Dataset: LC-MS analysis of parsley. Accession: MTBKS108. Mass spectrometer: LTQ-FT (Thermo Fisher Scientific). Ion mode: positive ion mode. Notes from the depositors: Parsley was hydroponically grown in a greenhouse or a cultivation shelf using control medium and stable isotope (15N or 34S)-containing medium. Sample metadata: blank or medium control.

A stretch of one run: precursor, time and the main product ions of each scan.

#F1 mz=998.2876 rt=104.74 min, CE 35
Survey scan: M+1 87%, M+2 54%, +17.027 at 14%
499.5656 27
671.2991 48
685.7975 21
715.7755 20
910.0138 41
937.3621 39
938.1960 25
940.0206 44
951.8887 100
952.6799 28
961.8964 24
968.9921 22
979.8196 83
980.7314 49

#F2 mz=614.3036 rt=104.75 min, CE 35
286.8019 11
307.2863 20
351.2772 11
367.3083 19
441.4183 13
525.3799 20
526.4384 13
539.3199 11
551.4404 12
564.2969 11
567.6050 37
568.5621 24
595.5159 100
596.4586 50

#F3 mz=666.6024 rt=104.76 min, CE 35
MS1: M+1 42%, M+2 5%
466.7170 4
492.4911 7
606.3140 7
607.7778 5
608.6555 5
610.4558 6
620.4688 5
634.8914 8
637.8837 6
648.6642 100
649.6535 14

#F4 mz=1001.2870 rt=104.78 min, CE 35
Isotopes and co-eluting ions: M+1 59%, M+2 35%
429.0650 51
431.0655 36
504.3968 32
881.2075 33
912.9691 30
919.7103 36
939.8868 31
940.9197 61
942.9817 32
963.7887 32
964.7803 100
969.7090 45
982.7803 79
983.6609 47

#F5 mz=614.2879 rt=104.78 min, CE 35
295.2479 17
335.2475 17
525.4189 19
550.3339 19
553.5549 23
555.4654 31
564.2977 22
567.5617 80
568.6307 18
577.9011 34
582.4033 23
595.4975 100
596.4310 52
597.3284 20

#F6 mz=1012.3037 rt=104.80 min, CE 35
341.0504 89
342.1047 28
355.1898 66
356.2271 38
370.8759 45
371.9774 36
429.0973 100
430.1008 69
445.2672 52
503.1995 33
953.8806 50
963.3920 37
967.8459 31
995.7375 39

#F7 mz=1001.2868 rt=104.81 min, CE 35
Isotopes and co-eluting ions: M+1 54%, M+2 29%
355.1509 45
357.2164 24
429.1059 69
430.0912 47
503.2456 25
672.5961 31
720.5413 26
940.9072 49
942.9563 31
963.9355 27
964.6624 100
982.8292 100
983.4760 36
984.0931 46

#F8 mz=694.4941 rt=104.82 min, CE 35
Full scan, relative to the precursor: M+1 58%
389.3815 24
408.0044 19
437.4002 47
506.4915 45
561.5556 19
589.5119 23
603.5949 31
630.7704 31
631.9874 47
633.4995 33
648.3855 19
650.1119 28
675.5220 63
676.5690 100

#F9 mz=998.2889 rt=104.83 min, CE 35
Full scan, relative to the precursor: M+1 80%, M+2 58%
355.1724 46
428.9965 68
444.9938 29
502.9357 70
937.8229 42
938.8579 64
941.9314 40
952.8435 82
953.8668 34
962.7410 100
963.6996 44
980.4978 43
981.2238 33
981.9855 51

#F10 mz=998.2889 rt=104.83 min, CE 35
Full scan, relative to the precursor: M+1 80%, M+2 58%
324.9174 27
341.0345 49
356.1750 25
657.8881 35
702.8114 31
717.7324 29
756.3334 26
881.9861 26
884.0455 31
939.9506 36
943.3619 30
953.7203 100
963.6392 55
981.8551 81

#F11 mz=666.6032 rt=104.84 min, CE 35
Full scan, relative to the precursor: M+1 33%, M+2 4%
309.2432 5
311.3600 13
336.2091 5
350.9981 4
607.5892 5
639.7092 4
648.8781 100
649.8487 44
651.2836 6

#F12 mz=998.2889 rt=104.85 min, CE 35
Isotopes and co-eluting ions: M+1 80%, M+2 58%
429.0666 21
430.9864 31
502.9017 20
504.8966 24
551.3579 36
813.1941 28
933.7239 17
940.5745 42
954.7939 29
955.8086 22
956.9768 38
964.6320 100
982.8715 38
983.6326 21

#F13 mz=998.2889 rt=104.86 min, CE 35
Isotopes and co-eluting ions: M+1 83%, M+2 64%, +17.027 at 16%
355.1516 43
429.0319 78
445.2852 28
502.9011 38
519.1603 30
910.7833 25
938.6062 30
951.8667 29
952.6863 31
962.6952 100
963.6760 22
980.2440 29
980.9362 74
981.7720 33

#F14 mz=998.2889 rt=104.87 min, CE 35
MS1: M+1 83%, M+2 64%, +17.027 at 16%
341.1335 29
371.0952 26
429.0597 44
430.1480 46
503.0049 24
503.9821 28
898.0483 26
939.7751 77
953.6897 49
963.5549 82
964.4956 38
981.8271 100
982.5769 31
983.2064 24

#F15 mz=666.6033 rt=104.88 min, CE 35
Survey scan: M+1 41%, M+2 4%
385.3517 8
465.3204 26
481.5611 7
500.5493 9
501.6751 6
523.5359 6
571.6183 6
593.5014 7
607.4949 14
610.5804 10
621.7928 7
648.2299 17
648.8513 100
649.7148 82

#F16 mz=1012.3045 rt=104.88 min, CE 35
325.0251 67
326.1818 37
341.0674 92
341.9569 38
355.0585 100
356.0528 61
371.0193 66
429.0051 96
430.1336 77
445.0060 53
503.1957 44
953.8950 39
963.8999 42
996.0579 38

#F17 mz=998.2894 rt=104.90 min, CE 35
429.1420 56
503.0287 30
671.5228 18
687.6521 22
701.5989 29
883.9128 21
938.9381 59
940.8737 30
952.6469 20
953.3468 21
962.6052 41
963.5183 30
980.7867 100
981.8269 21

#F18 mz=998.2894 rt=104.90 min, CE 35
355.0744 29
371.1079 26
430.0425 21
504.0179 22
716.4431 23
839.6840 24
857.4973 33
911.7321 26
939.8517 100
953.2070 22
953.9624 37
964.1682 44
981.5302 51
982.4584 29

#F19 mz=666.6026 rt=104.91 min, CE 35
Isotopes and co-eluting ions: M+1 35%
311.3834 19
463.2206 7
465.3247 13
519.4072 6
521.4814 12
525.3464 9
555.2269 9
607.4601 12
609.6545 7
623.5467 10
631.5501 6
648.8077 100
649.7357 71
650.8836 7

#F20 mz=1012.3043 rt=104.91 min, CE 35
326.1071 41
327.0854 42
341.1096 69
342.0336 62
355.0656 86
356.2544 49
371.0131 100
372.0414 39
429.1780 89
430.1225 62
445.0662 49
502.9640 85
504.0043 84
963.3792 43

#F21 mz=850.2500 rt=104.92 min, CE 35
447.5155 26
509.6039 29
567.6492 53
595.4768 41
647.5504 26
667.1552 28
677.7609 44
693.0168 39
775.5429 54
789.6521 63
803.6407 39
814.0411 29
831.7312 95
832.5781 100

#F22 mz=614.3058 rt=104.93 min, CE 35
439.4557 23
441.3113 21
509.5489 24
539.3415 25
553.3308 42
555.4319 22
557.6396 21
567.6484 100
568.6393 35
569.5378 39
577.6419 21
595.3947 85
596.4435 52
597.2208 19

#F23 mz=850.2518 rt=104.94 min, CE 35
281.2157 16
423.3868 16
549.5055 18
567.6877 20
629.4756 18
635.2544 36
636.2437 31
761.3247 17
775.8500 13
786.7675 13
791.8952 23
831.1962 16
831.9976 100
832.7365 19

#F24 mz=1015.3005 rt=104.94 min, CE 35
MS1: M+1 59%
325.0305 48
343.1122 53
355.1123 82
356.1681 42
370.9547 51
372.0004 50
429.2035 66
430.0929 60
431.1296 79
445.0422 70
741.3724 40
954.7833 61
964.8162 45
996.7058 100

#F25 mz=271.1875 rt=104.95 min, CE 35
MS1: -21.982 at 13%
137.0884 28
158.0488 19
165.2135 29
197.0527 19
200.2574 15
201.1651 21
210.2059 18
213.1923 35
215.1078 23
226.2290 42
243.0975 21
252.1973 16
253.2079 100
254.1083 28

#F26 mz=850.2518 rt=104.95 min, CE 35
582.7261 21
599.4680 24
635.6474 24
660.0984 28
775.3378 24
790.7106 33
793.7546 39
794.4772 30
804.9549 22
805.6997 33
815.0361 41
832.6096 92
833.8032 100
834.5751 29

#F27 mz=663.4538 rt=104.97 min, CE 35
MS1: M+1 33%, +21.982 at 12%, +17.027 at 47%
495.6806 5
551.3591 45
607.3517 100
644.7446 6
645.7109 10

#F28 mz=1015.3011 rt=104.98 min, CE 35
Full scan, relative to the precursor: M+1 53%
325.1844 39
327.0671 74
341.0860 54
355.1674 72
356.1293 63
357.1318 43
428.9968 100
430.1365 80
431.0656 39
446.9822 51
503.8905 32
504.9960 35
997.0306 35
997.6672 39

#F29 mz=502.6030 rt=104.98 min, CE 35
280.2445 13
299.0450 13
354.3971 13
428.8446 21
443.3169 13
453.2082 31
456.3653 39
458.4682 13
460.2958 12
466.4706 14
467.4224 22
474.8542 13
484.3325 100
485.4828 36

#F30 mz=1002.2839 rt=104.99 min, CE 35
477.3422 20
551.3491 25
617.6467 25
689.7129 28
753.7977 44
813.8649 27
843.9797 29
913.8867 47
927.8782 31
942.2797 31
948.9142 22
955.7620 35
965.8881 73
983.8181 100

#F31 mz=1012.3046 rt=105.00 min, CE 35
325.1501 40
341.0284 47
355.1735 43
429.1552 41
445.1937 33
503.0515 48
951.9231 64
954.0361 66
965.6804 60
973.8984 100
975.8331 35
993.5353 40
994.2227 71
994.9695 40

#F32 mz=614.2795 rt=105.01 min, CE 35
307.2404 20
441.4543 18
483.4454 20
509.4744 21
525.4913 23
553.4224 21
556.2532 16
564.0211 25
567.5865 46
568.7416 37
577.5040 23
582.4947 30
595.4650 100
596.4607 56

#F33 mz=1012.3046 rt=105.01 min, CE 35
325.1342 39
341.0166 81
355.1335 52
356.1567 36
357.1441 42
371.1477 39
429.0698 100
430.1643 49
431.0789 41
445.0154 49
505.2588 47
954.9410 63
957.0149 31
996.6693 35

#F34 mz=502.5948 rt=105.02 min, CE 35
163.1322 9
325.1830 10
442.5208 14
443.3756 14
444.4123 9
445.3976 15
453.1521 14
457.3774 28
458.3590 17
459.4538 15
470.3049 9
474.2969 23
484.4677 100
485.4386 33

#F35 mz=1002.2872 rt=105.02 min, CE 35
425.2588 26
463.3029 29
557.5859 22
699.7856 20
785.4149 19
841.6742 40
871.7220 25
888.0588 19
899.7042 18
913.8604 23
941.5479 65
945.8344 37
955.8763 33
983.7817 100

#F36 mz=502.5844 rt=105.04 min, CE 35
281.3681 100
301.1003 20
341.1317 17
427.6423 13

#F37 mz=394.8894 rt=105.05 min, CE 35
129.0336 19
179.1576 18
233.0346 53
316.8664 52
348.4316 44
349.4090 98
353.1323 29
369.0887 36
372.2480 22
376.3122 100

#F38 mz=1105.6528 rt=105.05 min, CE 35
1072.2319 100

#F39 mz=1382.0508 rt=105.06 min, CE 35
723.1877 54
786.6119 23
1271.2449 83
1363.6327 100

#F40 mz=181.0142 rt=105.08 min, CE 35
139.9193 100

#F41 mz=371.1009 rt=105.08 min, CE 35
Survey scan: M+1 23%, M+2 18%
355.0792 100

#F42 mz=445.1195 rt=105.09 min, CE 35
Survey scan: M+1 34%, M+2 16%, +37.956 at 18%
341.0466 16
403.3431 4
429.1245 100

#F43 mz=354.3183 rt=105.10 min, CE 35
267.0181 19
284.9305 4
295.2144 9
313.1568 100
331.0128 52

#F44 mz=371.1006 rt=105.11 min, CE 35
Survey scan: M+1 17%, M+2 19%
329.8935 4
355.0624 100

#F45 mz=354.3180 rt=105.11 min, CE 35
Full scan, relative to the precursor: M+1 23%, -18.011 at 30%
267.0928 25
285.0157 5
295.3137 7
313.1606 100
331.0369 51

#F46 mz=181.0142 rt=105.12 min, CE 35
139.9330 100

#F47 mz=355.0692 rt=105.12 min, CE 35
267.0453 63
285.0177 10
295.1388 6
313.2477 100
314.1413 27
331.1236 45
332.1495 11

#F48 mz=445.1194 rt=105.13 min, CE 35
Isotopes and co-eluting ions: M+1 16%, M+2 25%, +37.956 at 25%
182.1339 5
341.1028 14
403.6823 27
404.7497 4
421.3418 6
424.2382 8
427.2322 4
429.0188 100

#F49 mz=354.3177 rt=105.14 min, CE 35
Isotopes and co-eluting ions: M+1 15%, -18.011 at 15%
267.0920 4
295.2524 6
313.3044 100
331.0252 43

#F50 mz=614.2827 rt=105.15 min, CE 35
523.7762 12
539.2077 5
568.8473 6
571.6276 11
572.6782 100
573.8144 36
578.9023 7
590.4678 27
591.6055 29
593.3244 20
595.4020 11
598.9803 7
599.8304 12
604.7324 5

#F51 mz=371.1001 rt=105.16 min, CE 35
329.8107 100
330.8128 17
347.7722 36
348.8344 7
350.1004 4
352.8836 4
355.1123 10

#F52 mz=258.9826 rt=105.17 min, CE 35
217.9016 100
235.8602 5

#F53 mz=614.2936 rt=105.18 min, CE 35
523.8627 27
541.2654 11
541.9750 18
568.0375 9
572.5905 100
573.5783 56
590.4471 49
591.3756 24
593.0641 36
593.9139 10
595.6514 27
598.1777 11
599.8002 31
605.5703 9

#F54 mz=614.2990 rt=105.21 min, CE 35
523.8918 51
567.6212 15
568.8256 16
570.0696 16
572.6216 100
573.8409 67
590.3316 55
591.4916 43
593.5731 35
594.8849 26
595.6497 16
599.1596 23
600.0726 34
602.0242 36

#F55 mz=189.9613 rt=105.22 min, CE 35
171.8720 100

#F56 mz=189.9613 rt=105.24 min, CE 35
171.9092 100

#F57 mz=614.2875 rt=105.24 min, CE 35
523.8035 84
541.9221 35
570.7472 37
572.7325 72
585.5994 49
590.1500 29
590.9781 50
593.2113 82
594.0754 42
595.6745 100
596.5562 49
598.8854 86
600.1634 50
605.9104 32

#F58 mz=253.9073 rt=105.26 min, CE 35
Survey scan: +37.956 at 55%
150.9955 24
196.8403 7
212.1029 4
212.8929 100
214.8419 7
223.8146 30
225.1109 11
226.0908 8
230.7926 25
235.8634 24
238.1434 4

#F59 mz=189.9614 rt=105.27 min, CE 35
171.9155 100

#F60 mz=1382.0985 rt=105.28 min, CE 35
1321.4473 100

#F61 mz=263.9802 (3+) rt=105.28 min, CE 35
222.9299 39
240.8193 9
245.9332 100
254.6315 5

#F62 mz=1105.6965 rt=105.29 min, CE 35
1015.4064 100
1031.3110 78
1034.3613 29
1059.5054 52
1087.9283 25
1091.4576 36

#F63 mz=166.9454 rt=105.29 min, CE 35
148.8990 100
150.8248 20

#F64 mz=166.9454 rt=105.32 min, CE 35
148.8705 100
150.8295 19

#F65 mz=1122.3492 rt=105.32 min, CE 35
654.5016 5
778.0530 6
790.1761 19
870.2727 11
878.1514 27
879.2279 9
880.3416 7
890.2125 33
948.9618 6
969.8007 9
990.1772 100
991.0842 8
1086.0205 6
1107.5363 8

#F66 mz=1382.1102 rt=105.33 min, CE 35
1292.3303 100

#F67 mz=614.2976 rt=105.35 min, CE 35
523.8675 69
541.3317 38
550.7494 25
568.2831 27
572.7905 60
589.9493 33
592.4646 36
593.5356 39
595.7940 100
596.8389 52
598.8918 53
600.8655 32
602.8837 25
604.9279 66
